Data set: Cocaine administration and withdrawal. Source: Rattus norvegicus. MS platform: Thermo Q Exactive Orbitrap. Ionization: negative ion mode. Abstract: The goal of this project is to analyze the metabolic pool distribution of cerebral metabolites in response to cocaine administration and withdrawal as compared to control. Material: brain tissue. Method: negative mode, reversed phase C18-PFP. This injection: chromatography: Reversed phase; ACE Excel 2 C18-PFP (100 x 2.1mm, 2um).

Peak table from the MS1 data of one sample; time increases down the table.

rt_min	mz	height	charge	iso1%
0.64	224.0	4.0e4	-	-
0.64	319.9	4.0e4	-	-
0.64	292.0	3.9e4	-	-
0.64	792.9	3.8e4	-	-
0.64	451.1	3.8e4	-	-
0.65	214.0	9.1e5	1	8
0.65	145.0	5.9e5	-	-
0.65	88.0	7.8e4	-	-
0.65	311.0	6.4e4	-	-
0.65	393.2	6.4e4	-	-
0.65	382.0	4.3e4	-	-
0.65	283.0	4.3e4	-	-
0.65	388.9	3.8e4	-	-
0.66	332.2	2.2e5	-	-
0.66	318.1	1.3e5	1	29
0.66	393.9	1.1e5	1	33
0.66	298.1	1.1e5	1	20
0.66	305.1	1.0e5	-	-
0.66	401.0	1.0e5	1	41
0.66	304.0	8.1e4	-	-
0.66	416.0	5.0e4	-	-
0.66	201.0	4.1e4	-	-
0.66	284.1	4.0e4	-	-
0.66	183.0	3.8e4	-	-
0.66	179.0	2.3e6	1	7
0.66	325.1	2.5e5	1	19
0.66	118.0	1.7e5	-	-
0.66	101.0	1.2e5	-	-
0.66	184.1	1.2e5	-	-
0.66	286.1	1.1e5	-	-
0.66	436.0	6.3e4	-	-
0.66	232.1	5.8e4	1	22
0.66	93.1	5.5e4	-	-
0.66	403.0	5.1e4	-	-
0.66	331.2	5.0e4	-	-
0.66	443.0	4.2e4	1	35
0.66	270.0	4.2e4	-	-
0.67	186.0	8.9e5	1	8
0.67	366.1	5.1e5	1	22
0.67	185.1	4.0e5	-	-
0.67	359.0	3.6e5	1	14
0.67	89.0	3.5e5	-	-
0.67	119.0	2.3e5	-	-
0.67	161.0	2.1e5	1	10
0.67	365.3	1.9e5	-	-
0.67	113.0	1.3e5	-	-
0.67	404.0	1.2e5	1	26
0.67	372.2	1.1e5	-	-
0.67	117.0	9.4e4	-	-
0.67	397.0	8.8e4	1	42
0.67	143.0	7.9e4	-	-
0.67	225.0	7.3e4	-	-
0.67	278.9	7.1e4	-	-
0.67	263.0	6.2e4	1	25
0.67	374.1	6.2e4	-	-
0.67	260.9	6.1e4	-	-
0.67	411.0	5.9e4	1	36
0.67	123.1	4.9e4	-	-
0.67	222.1	4.7e4	-	-
0.67	381.0	4.7e4	-	-
0.67	442.0	4.4e4	-	-
0.67	105.1	4.3e4	-	-
0.68	344.0	4.7e5	1	14
0.68	164.1	3.4e5	-	-
0.68	351.0	2.9e5	1	22
0.68	284.9	4.2e4	-	-
0.68	307.2	3.9e4	-	-
0.69	87.0	1.8e5	-	-
0.69	308.1	1.7e5	1	14
0.69	376.1	1.3e5	-	-
0.69	315.1	1.3e5	1	21
0.69	347.0	9.7e4	-	-
0.69	354.1	6.6e4	-	-
0.69	369.0	4.7e4	-	-
0.69	128.0	3.8e5	1	8
0.69	373.1	2.2e5	-	-
0.69	349.1	1.6e5	-	-
0.69	385.1	1.5e5	1	18
0.69	379.0	6.3e4	1	30
0.69	904.7	4.9e4	1	31
0.69	363.0	4.5e4	-	-
0.70	167.0	4.5e6	1	7
0.70	173.1	2.3e5	1	10
0.70	357.1	2.2e5	-	-
0.70	540.7	1.1e5	1	12
0.70	714.8	6.1e4	1	21
0.70	708.7	5.1e4	1	39
0.70	547.0	5.0e4	-	-
0.70	692.3	4.2e4	-	-
0.70	698.7	4.0e4	1	33
0.70	335.0	1.7e6	1	14
0.70	388.0	7.2e4	-	-
0.70	502.5	6.8e4	-	-
0.70	524.7	6.5e4	-	-
0.70	888.8	5.6e4	-	-
0.70	720.9	4.4e4	-	-
0.70	676.5	4.2e4	-	-
0.71	509.0	4.0e5	1	22
0.71	154.0	2.1e5	-	-
0.72	91.0	2.2e6	1	4
0.72	341.0	5.5e5	1	15
0.72	135.0	4.4e5	1	5
0.72	183.1	5.8e4	-	-
0.73	683.0	2.3e5	1	26
0.73	515.1	1.3e5	-	-
0.73	496.1	1.0e5	1	22
0.73	221.1	4.4e4	-	-
0.73	682.3	3.9e4	-	-
0.73	114.0	3.1e5	1	9
0.73	561.9	6.6e4	-	-
0.74	166.0	1.6e5	-	-
0.74	386.9	9.1e4	-	-
0.74	844.9	6.9e4	1	30
0.74	375.0	5.2e4	-	-
0.74	220.0	4.6e4	-	-
0.75	158.1	8.1e4	-	-
0.79	253.1	8.4e5	1	11
0.79	507.0	7.0e4	1	27
0.79	427.1	5.3e4	1	23
0.80	677.1	1.7e5	1	32
0.80	335.2	4.4e4	-	-
0.80	425.1	4.0e4	1	27
0.81	503.1	1.9e6	1	20
0.81	549.0	8.8e4	1	25
0.81	341.0	8.7e4	1	14
0.81	383.2	4.2e4	1	32
0.81	256.2	3.9e4	1	14
0.82	389.1	1.2e5	1	17
0.84	266.1	5.6e4	1	13
0.85	116.0	2.2e5	1	8
0.85	179.0	1.3e5	1	10
0.86	665.0	7.5e5	1	27
0.86	304.0	1.5e5	1	13
0.87	151.0	2.3e5	1	8
0.87	817.0	9.0e4	1	27
0.87	235.0	8.2e4	-	-
0.87	387.0	4.1e4	1	16
0.88	382.2	4.6e4	-	-
0.91	415.2	1.7e5	1	16
0.93	196.0	2.4e5	1	10
0.93	862.0	1.1e5	1	41
0.95	283.1	1.0e5	1	15
0.95	201.1	6.0e4	1	11
1.00	192.0	1.7e5	1	14
1.00	181.0	1.6e5	1	9
1.00	363.0	3.8e4	1	19
1.00	148.0	5.8e4	1	14
1.03	827.1	1.0e6	1	30
1.03	349.2	4.0e4	1	17
1.03	151.0	5.3e5	1	7
1.03	978.9	1.5e5	1	39
1.05	357.1	6.7e4	1	19
1.07	183.0	6.6e4	-	-
1.08	122.0	6.3e4	1	7
1.18	989.2	1.3e6	1	40
1.18	494.2	3.9e4	1	13
1.19	135.0	6.2e4	1	9
1.19	168.0	6.6e4	1	12
1.19	180.1	4.2e4	1	15
1.25	223.0	1.9e5	1	12
1.26	242.1	6.2e4	-	-
1.30	575.3	3.9e4	1	26
1.33	236.1	8.9e4	1	11
1.33	385.1	4.8e4	1	21
1.34	130.0	2.6e5	1	7
1.34	737.4	8.6e4	1	28
1.35	818.2	1.8e5	-	-
1.35	344.2	4.4e4	1	17
1.35	278.1	1.7e5	1	12
1.35	557.0	8.8e4	1	21
1.36	899.4	3.7e5	1	32
1.36	818.9	1.5e5	1	15
1.36	401.3	3.9e4	-	-
1.37	980.5	3.5e5	1	29
1.37	318.0	1.5e5	1	12
1.38	521.9	7.6e4	1	23
1.38	194.1	3.9e4	1	20
1.39	438.0	6.8e4	1	24
1.39	243.0	1.3e6	1	10
1.39	133.0	7.8e5	1	8
1.39	486.9	5.0e5	1	18
1.39	111.0	4.2e5	-	-
1.39	377.1	6.4e4	1	19
1.39	289.0	4.8e4	1	21
1.39	486.3	4.5e4	-	-
1.40	130.0	4.6e5	1	8
1.40	220.1	5.3e4	1	18
1.40	374.0	3.8e4	1	23
1.40	393.1	6.4e4	1	22
1.43	218.1	1.2e6	1	9
1.43	437.1	3.0e5	1	18
1.44	204.0	6.9e4	1	14
1.44	257.0	6.4e4	1	13
1.44	232.1	6.0e4	1	13
1.45	501.2	6.4e4	1	25
1.46	384.2	9.7e4	1	17
1.46	247.1	1.2e5	1	12
1.47	243.1	4.9e4	1	21
1.49	443.2	2.2e5	1	26
1.49	314.2	7.1e4	1	15
1.49	283.1	2.1e5	1	13
1.53	405.2	3.2e5	1	16
1.53	811.1	4.5e4	1	39
1.53	673.1	1.5e5	1	31
1.54	267.1	3.7e6	1	11
1.54	535.0	6.7e5	1	21
1.54	802.8	4.4e5	1	32
1.54	275.1	2.0e5	1	12
1.54	802.2	4.8e4	-	-
1.54	135.0	4.4e4	1	5
1.55	697.0	1.2e5	1	29
1.56	429.2	1.9e5	1	19
1.56	283.1	1.4e5	-	-
1.57	380.2	1.6e5	1	15
1.58	848.0	7.0e4	1	42
1.58	284.0	6.3e4	1	19
1.58	259.2	4.0e4	1	10
1.59	282.1	8.6e5	-	-
1.59	412.2	8.8e4	1	29
1.59	565.1	8.6e4	1	29
1.59	203.0	7.7e4	1	22
1.61	251.1	6.1e4	1	16
1.64	344.0	6.3e4	1	21
1.65	157.0	6.8e4	1	8
1.65	437.2	4.2e4	1	24
1.67	176.0	4.4e4	1	11
1.67	933.4	4.0e4	1	45
1.69	395.1	5.1e4	1	19
1.69	369.2	7.9e4	1	25
1.70	238.0	1.0e5	1	20
1.72	854.1	3.9e4	1	40
1.75	267.1	2.3e5	1	14
1.75	416.2	1.0e5	1	22
1.75	279.1	7.0e4	1	21
1.75	535.1	4.5e4	1	23
1.76	426.2	6.1e4	1	22
1.78	585.1	4.1e5	1	26
1.78	369.1	7.8e4	1	24
1.78	207.1	4.7e4	-	-
1.79	292.1	4.9e5	1	14
1.79	584.4	6.8e4	-	-
1.80	395.1	9.8e4	1	17
1.82	233.0	7.0e5	1	9
1.82	243.1	3.9e4	1	13
1.83	296.2	6.8e4	1	15
1.86	352.1	9.9e4	1	19
1.87	411.1	6.8e4	1	25
1.89	453.3	9.6e4	1	25
1.89	172.1	1.1e6	1	10
1.90	171.2	5.4e4	-	-
1.90	245.2	4.0e4	1	21
1.92	549.1	4.6e4	1	29
1.92	164.0	6.3e5	1	11
1.93	368.1	1.3e5	1	34
1.94	274.1	3.1e5	1	12
1.95	217.0	1.3e5	1	10
1.96	222.0	1.3e5	1	13
1.99	680.3	6.1e4	1	32
1.99	194.0	3.9e4	1	11
2.01	345.1	7.6e4	1	17
2.03	313.1	5.6e4	1	19
2.04	235.1	7.7e4	1	14
2.05	258.0	2.8e5	1	10
2.05	518.2	3.7e5	1	27
2.05	777.0	1.0e5	1	42
2.05	337.1	4.2e4	1	18
2.07	680.3	4.1e4	-	-
2.10	188.0	2.8e5	1	12
2.10	326.1	1.9e5	1	14
2.10	363.1	1.5e5	1	14
2.10	515.0	8.1e4	1	26
2.10	144.1	4.0e4	1	14
2.12	683.0	7.0e4	1	41
2.12	518.2	6.8e4	1	25
2.13	874.9	6.0e4	1	46
2.13	743.9	4.5e4	1	29
2.14	356.2	2.3e6	1	15
2.14	712.9	1.0e6	1	31
2.14	564.9	6.6e5	1	24
2.14	353.2	1.2e5	1	16
2.14	712.1	8.6e4	-	-
2.14	194.1	5.1e4	-	-
2.15	208.1	3.0e6	1	13
2.15	417.1	5.7e5	1	33
2.15	416.3	2.9e5	-	-
2.15	722.0	1.6e5	1	37
2.15	395.2	5.0e4	-	-
2.15	439.3	4.8e4	1	22
2.15	365.1	4.7e5	1	19
2.15	207.3	3.7e5	-	-
2.15	573.9	2.4e5	1	32
2.15	573.2	5.7e4	-	-
2.15	731.4	4.1e4	1	29
2.16	412.1	2.6e5	1	32
2.16	411.3	1.3e5	-	-
2.16	559.7	5.1e4	1	12
2.16	568.9	1.1e5	1	38
2.16	549.2	3.8e4	1	37
2.17	203.1	2.5e6	1	11
2.17	407.0	8.5e5	1	22
2.17	544.1	2.3e5	1	29
2.18	272.1	1.3e5	1	16
2.18	429.2	8.2e4	1	28
2.18	633.3	7.7e4	1	48
2.18	427.2	6.9e4	-	-
2.18	839.1	4.3e4	1	46
2.19	241.1	6.9e4	1	12
2.19	222.0	4.0e4	1	24
2.19	258.1	4.0e4	1	12
2.22	356.1	1.8e5	1	18
2.26	249.1	2.4e5	1	15
2.26	499.0	6.8e4	1	25
2.27	176.0	6.6e4	1	11
2.29	423.2	5.3e4	1	23
2.30	194.0	3.1e5	1	12
2.36	122.0	4.3e4	1	9
2.38	389.1	1.5e5	1	17
2.40	269.1	6.8e4	1	15
2.44	231.1	6.0e4	1	14
2.48	446.1	3.9e4	1	27
2.50	380.1	6.8e4	1	20
2.54	221.1	3.9e4	1	13
2.55	225.2	5.3e4	-	-
2.57	389.1	4.0e4	1	22
2.58	309.1	9.2e4	1	19
2.59	414.2	1.6e5	1	25
2.64	389.1	9.0e5	1	19
2.64	194.1	9.8e4	1	6
2.64	801.1	6.2e4	1	40
2.68	422.1	5.4e4	1	28
2.72	446.2	1.6e5	1	20
2.72	828.3	6.8e4	-	-
2.73	414.1	9.6e5	1	22
2.73	828.9	1.8e5	1	45
2.73	187.0	9.7e4	1	13
2.73	851.1	4.5e4	1	55
2.74	335.2	4.3e4	1	19
2.75	378.1	3.9e4	1	25
2.76	400.1	8.5e4	1	24
2.81	265.0	4.2e4	1	14
2.87	337.2	1.0e5	1	20
2.88	336.0	6.4e4	-	-
2.88	330.1	4.0e4	1	24
2.88	198.1	4.1e6	1	12
2.88	200.0	1.4e6	1	10
2.88	419.1	1.4e5	1	23
2.88	819.0	7.2e4	1	43
2.88	421.1	7.1e4	1	30
2.88	823.0	5.3e4	1	62
2.88	620.2	4.7e4	1	50
2.89	396.9	1.1e6	1	29
2.89	398.9	5.3e5	1	26
2.89	471.2	1.4e5	1	25
2.89	821.0	9.5e4	1	35
2.90	302.2	4.0e4	1	18
2.91	427.3	6.8e4	1	15
2.91	736.0	9.8e4	1	41
2.92	537.0	1.3e5	1	25
2.92	897.9	9.8e4	1	38
2.92	900.0	4.9e4	1	33
2.92	371.1	4.0e4	1	28
2.93	360.1	5.3e5	1	19
2.93	720.9	3.1e5	1	35
2.93	245.0	2.7e5	1	17
2.93	362.1	1.8e5	1	19
2.93	605.9	1.2e5	1	34
2.93	898.1	8.4e4	1	44
2.93	607.9	4.4e4	1	33
2.93	723.0	1.8e5	1	34
2.94	743.1	5.7e4	1	32
2.94	745.2	4.2e4	1	37
2.99	735.9	8.3e4	1	42
3.00	255.1	7.6e5	1	16
3.00	751.0	2.8e5	1	39
3.00	375.2	4.7e4	1	29
3.01	528.3	1.0e5	1	26
3.01	726.1	6.2e4	1	47
3.02	350.1	1.0e5	1	18
3.02	471.2	8.8e4	1	25
3.07	265.1	8.7e5	1	14
3.07	530.9	2.3e5	1	31
3.07	471.3	4.6e4	-	-
3.09	293.1	1.8e5	1	16
3.12	242.0	9.6e5	1	10
3.12	244.0	8.7e5	1	11
3.12	486.8	2.6e5	1	27
3.12	484.8	1.5e5	-	-
3.12	488.8	1.4e5	1	20
3.12	226.1	1.0e5	1	23
3.12	509.0	9.2e4	1	23
3.12	486.1	8.0e4	-	-
3.12	507.0	4.8e4	1	31
3.12	629.8	4.2e4	1	52
3.12	511.0	4.1e4	1	24
3.12	228.1	4.1e4	1	25
3.12	998.7	3.8e4	1	39
3.14	528.3	2.1e5	1	29
3.27	337.1	1.6e5	1	22
3.27	409.3	4.8e4	1	26
3.39	431.3	4.2e4	1	31
